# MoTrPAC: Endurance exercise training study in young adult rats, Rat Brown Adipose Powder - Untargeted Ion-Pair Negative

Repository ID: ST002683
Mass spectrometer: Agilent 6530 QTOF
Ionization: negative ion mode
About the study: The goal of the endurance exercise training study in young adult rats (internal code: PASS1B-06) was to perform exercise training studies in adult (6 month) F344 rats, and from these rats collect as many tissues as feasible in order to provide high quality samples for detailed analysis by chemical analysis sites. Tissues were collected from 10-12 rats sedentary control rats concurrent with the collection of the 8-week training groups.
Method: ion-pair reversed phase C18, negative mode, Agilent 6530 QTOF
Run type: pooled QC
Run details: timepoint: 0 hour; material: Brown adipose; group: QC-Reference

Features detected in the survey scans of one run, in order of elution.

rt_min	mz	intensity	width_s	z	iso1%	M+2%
12.72	419.020	1.9e3	19	-	-	-
12.72	647.040	1.8e3	14	-	-	-
12.72	633.034	1.8e3	16	-	-	-
12.72	417.019	1.7e3	12	-	-	-
12.74	541.033	2.7e3	20	-	-	-
12.74	557.032	2.4e3	6	-	-	-
12.74	643.031	2.2e3	15	1	41	-
12.74	483.022	2.1e3	8	-	-	-
12.74	699.036	1.8e3	17	-	-	-
12.74	429.019	1.8e3	11	-	-	-
12.74	669.032	1.7e3	17	-	-	-
12.75	599.024	2.3e3	13	-	-	-
12.75	457.029	1.9e3	22	-	-	-
12.77	507.029	2.1e3	24	-	-	-
12.77	329.192	2.0e3	7	-	-	-
12.77	373.012	2.0e3	32	-	-	-
12.77	705.036	1.7e3	18	-	-	-
12.79	435.015	1.8e3	12	-	-	-
12.80	447.018	2.3e3	30	-	-	-
12.80	309.102	2.2e3	4	-	-	-
12.82	641.032	2.5e3	18	-	-	-
12.82	391.007	2.1e3	24	-	-	-
12.82	485.021	2.0e3	13	-	-	-
12.82	406.210	1.9e3	6	-	-	-
12.82	445.021	1.7e3	22	-	-	-
12.82	427.014	1.7e3	16	-	-	-
12.84	639.031	2.8e3	7	-	-	-
12.84	583.028	2.4e3	16	-	-	-
12.84	326.997	2.3e3	9	-	-	-
12.84	741.036	2.1e3	13	-	-	-
12.84	431.288	2.1e3	8	-	-	-
12.85	417.013	2.3e3	22	-	-	-
12.85	441.010	2.0e3	9	-	-	-
12.85	725.037	1.6e3	19	-	-	-
12.87	864.180	3.1e3	7	1	38	-
12.87	523.030	2.6e3	20	-	-	-
12.87	425.338	2.5e3	7	-	-	-
12.87	695.035	2.4e3	15	-	-	-
12.87	461.024	2.0e3	18	-	-	-
12.89	437.021	2.7e3	34	-	-	-
12.89	143.108	2.3e3	4	-	-	-
12.89	518.018	2.2e3	34	-	-	-
12.89	449.013	2.2e3	23	-	-	-
12.90	737.035	2.2e3	9	-	-	-
12.90	415.013	1.9e3	19	-	-	-
12.90	431.014	1.8e3	14	-	-	-
12.90	457.008	1.8e3	11	-	-	-
12.92	601.034	3.4e3	9	-	-	-
12.92	615.040	3.1e3	6	-	-	-
12.92	400.245	2.4e3	5	-	-	-
12.92	731.039	2.1e3	17	-	-	-
12.92	363.006	2.1e3	44	-	-	-
12.92	358.996	1.9e3	18	-	-	-
12.92	797.045	1.8e3	13	-	-	-
12.92	715.037	1.8e3	5	-	-	-
12.94	527.023	3.1e3	11	-	-	-
12.94	541.027	3.1e3	11	1	46	-
12.94	401.012	1.7e3	11	-	-	-
12.95	455.016	3.7e3	32	-	-	-
12.95	451.011	2.8e3	43	-	-	-
12.95	475.021	2.1e3	21	-	-	-
12.95	305.022	2.0e3	20	-	-	-
12.95	435.020	1.9e3	7	-	-	-
12.97	441.005	3.3e3	44	-	-	-
12.97	631.017	3.1e3	11	-	-	-
12.97	449.020	2.1e3	13	-	-	-
12.97	283.264	1.7e3	10	-	-	-
12.99	497.024	3.2e3	23	-	-	-
12.99	509.029	2.9e3	21	1	44	-
12.99	387.022	2.1e3	16	-	-	-
12.99	375.001	1.7e3	20	-	-	-
12.99	383.013	1.7e3	21	-	-	-
13.00	558.328	6.0e3	5	1	46	-
13.00	545.025	4.2e3	44	-	-	-
13.00	561.028	4.2e3	44	-	-	-
13.00	115.921	4.0e3	62	-	-	-
13.00	641.040	3.7e3	26	-	-	-
13.00	428.277	3.6e3	6	-	-	-
13.00	501.024	3.4e3	16	-	-	-
13.00	483.024	3.2e3	9	-	-	-
13.00	481.022	3.1e3	37	-	-	-
13.00	1023.117	2.3e3	6	-	-	-
13.00	443.015	2.1e3	12	-	-	-
13.00	393.007	1.9e3	21	-	-	-
13.00	590.031	1.8e3	8	-	-	-
13.00	389.005	1.7e3	32	-	-	-
13.00	425.018	1.7e3	32	-	-	-
13.00	339.007	1.6e3	24	-	-	-
13.02	519.024	5.1e3	44	-	-	-
13.02	571.036	3.2e3	29	-	-	-
13.02	671.044	3.1e3	8	-	-	-
13.02	555.353	2.6e3	4	-	-	-
13.02	938.142	2.4e3	6	-	-	-
13.02	421.010	2.1e3	26	-	-	-
13.02	419.014	2.0e3	24	-	-	-
13.02	427.011	1.8e3	10	-	-	-
13.02	660.037	1.7e3	11	-	-	-
13.04	515.022	4.5e3	54	1	35	-
13.04	687.039	2.9e3	27	-	-	-
13.04	401.005	2.9e3	35	-	-	-
13.04	715.046	2.8e3	8	-	-	-
13.04	841.056	2.1e3	7	-	-	-
13.04	761.039	2.0e3	15	-	-	-
13.04	602.031	2.0e3	7	-	-	-
13.04	1108.097	1.7e3	5	-	-	-
13.04	530.021	1.7e3	12	-	-	-
13.05	473.010	3.8e3	52	-	-	-
13.05	493.024	3.2e3	32	-	-	-
13.05	539.027	3.1e3	35	-	-	-
13.05	771.040	2.8e3	17	-	-	-
13.05	695.030	2.7e3	14	-	-	-
13.05	391.003	2.5e3	24	-	-	-
13.05	437.015	2.4e3	19	-	-	-
13.05	489.021	2.4e3	42	-	-	-
13.05	797.045	2.2e3	10	1	45	-
13.05	451.018	2.0e3	9	-	-	-
13.07	505.014	6.2e3	44	-	-	-
13.07	469.024	3.4e3	50	-	-	-
13.07	553.023	3.2e3	28	-	-	-
13.07	667.043	3.2e3	24	-	-	-
13.07	413.009	2.3e3	12	-	-	-
13.07	387.013	1.9e3	22	-	-	-
13.07	620.034	1.9e3	16	-	-	-
13.07	520.021	1.6e3	39	-	-	-
13.09	611.032	3.7e3	22	-	-	-
13.09	517.018	3.6e3	19	-	-	-
13.09	503.015	3.5e3	34	-	-	-
13.09	629.032	3.4e3	21	-	-	-
13.09	479.022	2.9e3	19	-	-	-
13.09	343.260	2.8e3	8	-	-	-
13.09	743.042	2.5e3	23	-	-	-
13.09	395.012	2.5e3	12	-	-	-
13.09	325.018	2.3e3	4	-	-	-
13.09	560.038	1.9e3	22	-	-	-
13.09	542.333	1.8e3	4	-	-	-
13.09	500.022	1.8e3	46	-	-	-
13.09	536.018	1.7e3	21	-	-	-
13.09	540.021	1.7e3	13	-	-	-
13.10	143.108	7.7e3	5	-	-	-
13.10	595.029	5.0e3	59	-	-	-
13.10	487.019	4.3e3	48	-	-	-
13.10	401.338	3.5e3	7	-	-	-
13.10	671.036	3.4e3	28	-	-	-
13.10	332.182	3.3e3	3	-	-	-
13.10	225.111	2.1e3	4	-	-	-
13.10	584.033	1.9e3	13	-	-	-
13.10	343.001	1.8e3	10	-	-	-
13.10	514.025	1.7e3	23	-	-	-
13.12	385.271	4.5e3	6	-	-	-
13.12	549.019	4.4e3	51	-	-	-
13.12	597.031	4.4e3	28	-	-	-
13.12	719.038	3.3e3	16	-	-	-
13.12	578.034	2.2e3	36	-	-	-
13.12	405.007	1.8e3	15	-	-	-
13.14	251.096	6.6e3	5	-	-	-
13.14	533.026	4.0e3	18	-	-	-
13.14	571.029	3.6e3	18	-	-	-
13.14	461.016	2.5e3	12	-	-	-
13.14	678.038	2.2e3	26	-	-	-
13.14	636.038	2.1e3	20	-	-	-
13.14	562.035	2.0e3	12	-	-	-
13.14	552.028	1.9e3	16	-	-	-
13.15	529.026	4.6e3	25	-	-	-
13.15	593.029	4.5e3	59	-	-	-
13.15	423.010	2.8e3	55	-	-	-
13.15	650.027	1.9e3	13	-	-	-
13.17	537.020	5.6e3	50	-	-	-
13.17	627.031	4.6e3	66	-	-	-
13.17	607.032	4.4e3	44	-	-	-
13.17	557.026	4.2e3	54	1	39	-
13.17	543.029	3.8e3	38	1	57	-
13.17	495.016	3.4e3	74	-	-	-
13.17	459.013	3.2e3	23	-	-	-
13.17	787.040	2.8e3	17	-	-	-
13.17	582.026	2.0e3	8	-	-	-
13.17	650.040	1.8e3	25	-	-	-
13.17	554.015	1.7e3	16	-	-	-
13.19	378.153	5.1e3	5	-	-	-
13.19	531.024	4.4e3	33	-	-	-
13.19	521.015	3.7e3	26	-	-	-
13.19	489.011	3.3e3	14	-	-	-
13.19	375.179	3.0e3	4	-	-	-
13.19	576.030	2.5e3	60	-	-	-
13.19	439.008	2.5e3	43	-	-	-
13.19	475.086	2.3e3	4	-	-	-
13.19	558.325	1.9e3	4	-	-	-
13.19	690.043	1.9e3	17	-	-	-
13.19	236.105	1.8e3	4	-	-	-
13.19	526.027	1.6e3	35	-	-	-
13.20	547.031	4.3e3	26	1	42	-
13.20	623.034	4.2e3	45	1	44	99
13.20	599.024	3.8e3	8	-	-	-
13.20	469.014	3.5e3	27	-	-	-
13.20	511.025	3.2e3	35	-	-	-
13.20	381.003	2.8e3	27	-	-	-
13.20	437.008	2.3e3	6	-	-	-
13.20	392.999	2.1e3	12	-	-	-
13.20	588.033	2.0e3	27	-	-	-
13.20	682.033	1.9e3	9	-	-	-
13.20	546.027	1.8e3	40	-	-	-
